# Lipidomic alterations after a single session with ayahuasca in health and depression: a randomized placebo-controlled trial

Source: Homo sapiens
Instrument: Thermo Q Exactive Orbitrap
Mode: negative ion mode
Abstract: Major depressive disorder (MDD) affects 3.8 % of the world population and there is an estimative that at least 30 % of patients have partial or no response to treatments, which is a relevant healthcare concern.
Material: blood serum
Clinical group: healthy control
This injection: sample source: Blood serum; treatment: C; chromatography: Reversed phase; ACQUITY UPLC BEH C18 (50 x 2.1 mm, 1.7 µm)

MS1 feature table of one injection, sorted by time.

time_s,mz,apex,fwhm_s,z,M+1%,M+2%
46,243.1236,1.6e5,12,-,-,-
46,224.9795,1.6e5,3,-,-,-
46,191.0560,1.6e5,4,-,-,-
46,528.6465,1.6e5,5,-,-,-
46,229.1445,1.5e5,7,-,-,-
46,175.0246,1.5e5,5,-,-,-
46,323.0208,1.4e5,5,-,-,-
46,470.6875,1.3e5,4,-,-,-
46,387.1659,1.3e5,3,-,-,-
46,241.0718,1.3e5,3,-,-,-
46,141.0625,1.2e5,6,-,-,-
46,330.9188,1.2e5,4,-,-,-
46,257.1758,1.1e5,12,-,-,-
46,412.7290,1.0e5,4,-,-,-
46,253.9781,9.6e4,7,-,-,-
47,132.9543,4.5e5,4,-,-,-
47,131.0349,4.2e5,4,-,-,-
47,425.0531,3.6e5,6,1,33,-
47,181.0506,3.3e5,3,-,-,-
47,176.9006,3.3e5,6,-,-,-
47,165.0193,3.2e5,5,-,-,-
47,315.1448,2.8e5,6,-,-,-
47,413.2001,2.5e5,3,-,-,-
47,231.0871,2.4e5,5,-,-,-
47,208.9242,2.4e5,5,-,-,-
47,217.1080,2.3e5,6,-,-,-
47,328.7564,2.2e5,4,-,-,-
47,445.2078,2.2e5,4,-,-,-
47,259.1186,2.1e5,7,-,-,-
47,273.0981,2.0e5,6,-,-,-
47,351.1214,1.9e5,4,-,-,-
47,301.1293,1.6e5,6,-,-,-
47,194.9555,1.6e5,6,-,-,-
47,189.0767,1.6e5,5,-,-,-
47,219.0873,1.5e5,4,-,-,-
47,444.6738,1.5e5,4,-,-,-
47,386.7150,1.5e5,4,-,-,-
47,296.8118,1.4e5,4,-,-,-
47,211.0975,1.4e5,9,-,-,-
47,586.6050,1.4e5,4,-,-,-
47,289.1293,1.2e5,9,-,-,-
47,127.0764,1.1e5,12,-,-,-
47,195.1025,1.1e5,6,-,-,-
47,141.0031,1.0e5,4,-,-,-
47,345.1555,9.6e4,8,-,-,-
47,197.0820,9.4e4,9,-,-,-
47,387.2024,9.2e4,22,-,-,-
47,315.1809,8.5e4,14,-,-,-
48,182.0319,4.5e5,6,-,-,-
48,178.9631,3.0e5,8,-,-,-
48,171.0663,2.9e5,4,-,-,-
48,227.0925,1.9e5,6,-,-,-
48,198.9755,1.8e5,5,-,-,-
48,255.1239,1.4e5,9,-,-,-
48,253.1443,1.3e5,7,-,-,-
48,357.0075,1.1e5,6,-,-,-
48,299.1497,1.0e5,6,-,-,-
48,185.0818,3.2e5,8,-,-,-
48,368.8975,3.1e5,4,-,-,-
48,380.0325,3.0e5,49,-,-,-
48,430.8350,2.3e5,3,-,-,-
48,141.0604,2.0e5,10,-,-,-
48,230.9163,1.6e5,6,-,-,-
48,816.0577,1.3e5,4,-,-,-
48,225.0627,1.1e5,7,-,-,-
48,141.0064,9.3e4,13,-,-,-
49,200.9451,5.3e5,8,-,-,-
49,141.0111,4.5e5,6,1,15,-
49,271.9847,3.6e5,2,-,-,-
49,330.9558,2.8e5,4,-,-,-
49,282.9481,1.8e5,9,-,-,-
49,142.9097,1.7e5,9,-,-,-
49,406.9359,1.6e5,4,-,-,-
49,290.8834,1.4e5,4,-,-,-
49,350.8500,1.2e5,4,-,-,-
49,185.9938,1.2e5,3,-,-,-
49,185.0436,1.1e5,9,-,-,-
49,372.8862,1.0e5,7,-,-,-
50,137.0275,4.9e5,71,-,-,-
50,213.0128,4.7e5,3,-,-,-
50,140.9129,2.3e5,4,-,-,-
50,251.9984,1.7e5,3,-,-,-
50,366.1459,1.6e5,4,-,-,-
50,173.1181,1.4e5,9,-,-,-
50,137.0356,1.1e5,7,-,-,-
50,145.0869,1.1e5,20,-,-,-
50,117.0557,3.0e5,6,-,-,-
50,103.0401,2.5e5,7,-,-,-
50,131.0713,2.3e5,6,-,-,-
50,149.0607,1.7e5,5,-,-,-
50,159.1025,1.4e5,6,-,-,-
50,245.1141,8.9e4,6,-,-,-
51,144.0275,1.6e5,3,-,-,-
51,178.0953,9.9e4,27,-,-,-
51,319.0337,9.8e4,27,-,-,-
51,150.9887,8.9e4,24,-,-,-
51,163.0763,8.8e4,12,-,-,-
52,311.1401,4.0e5,6,1,33,-
52,168.0274,3.4e5,7,-,-,-
52,181.0094,2.0e5,26,-,-,-
52,309.1704,1.4e5,5,-,-,-
53,269.1312,4.6e5,4,-,-,-
53,209.9689,4.3e5,7,-,-,-
53,236.1053,3.6e5,4,-,-,-
53,221.1546,2.5e5,5,-,-,-
53,250.0308,2.4e5,5,-,-,-
53,449.1501,1.9e5,4,-,-,-
53,231.0234,1.7e5,6,-,-,-
53,235.1087,1.7e5,4,-,-,-
53,146.9597,1.5e5,5,-,-,-
53,231.1347,1.4e5,5,-,-,-
53,251.1036,1.3e5,7,-,-,-
53,187.1339,9.7e4,20,-,-,-
53,146.9708,9.3e4,6,-,-,-
53,401.2178,9.1e4,15,-,-,-
53,417.0365,8.9e4,4,-,-,-
53,351.2187,8.4e4,7,-,-,-
53,375.1785,3.8e5,4,1,22,-
53,263.1400,2.9e5,6,-,-,-
53,148.9799,2.7e5,5,-,-,-
53,144.0277,2.5e5,4,-,-,-
53,253.0304,1.9e5,8,-,-,-
53,242.1761,1.8e5,6,-,-,-
53,247.0134,1.8e5,10,-,-,-
53,146.9720,1.6e5,5,-,-,-
53,217.1191,1.5e5,5,-,-,-
53,335.0336,1.4e5,6,-,-,-
53,188.8974,1.3e5,9,-,-,-
53,263.0124,1.2e5,21,-,-,-
53,220.1463,1.1e5,4,-,-,-
53,345.0153,1.1e5,29,-,-,-
53,373.0103,1.1e5,26,-,-,-
53,141.0260,1.0e5,6,-,-,-
53,167.0016,9.9e4,6,-,-,-
53,215.1399,9.3e4,4,-,-,-
54,243.1712,3.7e5,5,-,-,-
54,239.1288,2.9e5,6,-,-,-
54,340.9667,2.4e5,8,-,-,-
54,229.1556,2.2e5,5,-,-,-
54,469.0288,1.4e5,18,-,-,-
54,132.0302,1.3e5,7,-,-,-
54,195.1389,1.2e5,4,-,-,-
54,495.3177,9.7e4,10,-,-,-
54,230.0280,9.7e4,5,-,-,-
54,416.8838,8.4e4,18,-,-,-
54,322.9563,8.4e4,5,-,-,-
55,151.0260,4.7e5,4,-,-,-
55,277.1556,1.8e5,6,-,-,-
55,440.9490,1.3e5,22,-,-,-
55,415.8865,1.3e5,8,-,-,-
55,389.0764,1.2e5,44,-,-,-
55,403.1202,1.2e5,4,-,-,-
55,157.0116,1.1e5,8,-,-,-
55,534.8202,1.1e5,29,-,-,-
55,172.9656,9.6e4,6,-,-,-
56,478.9338,1.9e5,25,-,-,-
56,148.9910,1.6e5,8,-,-,-
56,183.0330,1.3e5,43,-,-,-
56,172.0308,1.2e5,9,-,-,-
56,221.0121,1.1e5,7,-,-,-
56,341.1086,9.0e4,4,-,-,-
56,415.2336,8.7e4,6,-,-,-
56,340.1246,3.7e5,4,-,-,-
56,400.1456,3.0e5,5,-,-,-
56,358.9453,2.9e5,28,-,-,-
56,254.9066,1.2e5,41,-,-,-
56,654.8077,9.6e4,17,-,-,-
57,279.0389,3.2e5,5,-,-,-
57,243.0619,3.0e5,5,-,-,-
57,306.0576,2.7e5,5,-,-,-
57,321.0800,2.1e5,4,-,-,-
57,149.0453,2.0e5,5,-,-,-
57,263.0180,2.0e5,5,-,-,-
57,201.1245,1.5e5,6,-,-,-
57,298.9894,1.1e5,4,-,-,-
57,212.8347,1.1e5,14,-,-,-
57,616.8228,1.1e5,23,-,-,-
57,281.0362,1.0e5,5,-,-,-
57,827.4449,8.7e4,4,-,-,-
58,131.0350,3.4e5,5,-,-,-
58,187.1087,3.4e5,6,-,-,-
58,141.0615,2.5e5,25,-,-,-
58,163.0612,2.2e5,5,-,-,-
58,125.9002,1.6e5,11,-,-,-
58,225.0617,1.4e5,4,-,-,-
58,225.1119,1.4e5,10,-,-,-
58,305.0366,1.3e5,8,-,-,-
58,141.0260,1.0e5,12,-,-,-
58,265.0146,8.6e4,3,-,-,-
58,482.1490,8.6e4,4,-,-,-
58,407.2802,2.0e5,6,-,-,-
58,221.0667,1.8e5,7,-,-,-
58,293.0490,1.5e5,4,-,-,-
58,126.0031,1.2e5,4,-,-,-
58,197.0680,1.1e5,5,-,-,-
58,201.0345,1.1e5,4,-,-,-
58,256.0592,9.7e4,5,-,-,-
58,311.2227,8.6e4,10,-,-,-
59,141.0112,5.3e5,14,-,-,-
59,265.1478,2.6e5,5,-,-,-
